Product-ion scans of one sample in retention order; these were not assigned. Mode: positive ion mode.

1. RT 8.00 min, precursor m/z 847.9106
tall (> 30 %) | 847.911
medium (5–30 %) | 685.440 686.438 789.535 794.871 798.881 799.211 799.538 828.558
short (≤ 5 %) | 186.970 648.442 648.775 784.868 789.867 790.211 794.536 799.877 818.555 823.560 828.223 828.896 844.573

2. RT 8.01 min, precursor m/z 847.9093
tall (> 30 %) | 847.909
medium (5–30 %) | 685.437 686.441 798.873 799.209 799.540 828.560
short (≤ 5 %) | 648.109 648.442 667.450 765.519 789.533 789.865 790.202 793.524 794.200 794.543 818.881 823.558 823.890 828.224 828.890

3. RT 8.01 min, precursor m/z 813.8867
tall (> 30 %) | 813.885
medium (5–30 %) | 648.770 765.191 765.514 789.530 789.868
short (≤ 5 %) | 648.113 648.440 667.451 667.787 668.123 751.249 751.502 760.183 760.516 764.850 776.766 784.536 784.867 790.194 798.780 810.524

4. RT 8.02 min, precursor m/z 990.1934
tall (> 30 %) | 990.194
medium (5–30 %) | 864.603 930.303 930.631 930.974 960.671 961.169 961.673 988.684
short (≤ 5 %) | 737.504 847.912 865.111 865.610 896.279 911.277 931.310 931.633 945.298 959.655 962.177 964.657 964.995

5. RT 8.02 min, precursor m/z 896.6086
tall (> 30 %) | 864.601 865.103 865.605 893.624 894.124 894.625 896.609
medium (5–30 %) | 813.550 833.237 847.575 847.906 848.245 854.846 855.348 866.107
short (≤ 5 %) | 813.888 833.561 840.332 840.583 848.573 854.597 855.098

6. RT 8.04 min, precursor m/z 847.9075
tall (> 30 %) | 847.906
medium (5–30 %) | 685.435 798.872 799.211
short (≤ 5 %) | 186.970 667.109 667.458 667.777 686.434 784.522 789.532 789.859 790.194 799.543 802.032 802.530 813.281 823.549 823.894 828.225 828.558 844.550

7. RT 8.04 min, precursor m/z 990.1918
tall (> 30 %) | 990.191
medium (5–30 %) | 930.629 930.964 960.663 961.174 961.670 988.678
short (≤ 5 %) | 864.599 865.100 865.605 866.100 881.596 881.926 911.284 915.615 916.286 930.290 931.294 931.628 945.639 952.644 964.651

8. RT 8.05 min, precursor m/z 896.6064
tall (> 30 %) | 864.597 865.098 893.619 894.122 894.622 896.606
medium (5–30 %) | 847.571 847.904 848.246 854.841 855.345 865.602 866.105
short (≤ 5 %) | 832.896 833.233 833.570 848.576 854.584 866.600 867.252 894.866

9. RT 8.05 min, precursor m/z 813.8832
tall (> 30 %) | 813.884
medium (5–30 %) | 667.785 668.131 760.515 760.851 764.851 765.187 789.532 789.868 790.199 794.540 810.216 810.533 811.537
short (≤ 5 %) | 268.982 667.453 750.176 750.846 751.243 776.759 777.269 784.862

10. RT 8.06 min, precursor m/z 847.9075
tall (> 30 %) | 847.907
medium (5–30 %) | 685.434 789.857 798.875 799.206 799.541
short (≤ 5 %) | 667.452 667.782 686.440 784.196 784.870 789.536 790.200 794.203 794.535 799.876 802.537 813.546 819.220 823.563 824.546 844.559

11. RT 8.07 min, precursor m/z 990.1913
tall (> 30 %) | 990.191
medium (5–30 %) | 930.297 930.624 930.962 960.670 961.172 988.680
short (≤ 5 %) | 847.901 864.599 865.099 881.593 881.932 896.607 931.294 931.634 945.300 945.635 961.668 964.323 964.656 964.984 965.319

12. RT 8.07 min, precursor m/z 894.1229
tall (> 30 %) | 894.121
medium (5–30 %) | 832.897 833.231 833.566 833.901 847.578 847.904 864.597 865.099 865.599
short (≤ 5 %) | 834.226 848.247 854.839 855.088 855.342 862.918 866.915 867.251 867.585 867.929 869.858 891.600

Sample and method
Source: Paenibacillus
Instrument: impact HD
Sample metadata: material: bacterial culture extract; medium: Nutrient Broth; time: 96 h
Project: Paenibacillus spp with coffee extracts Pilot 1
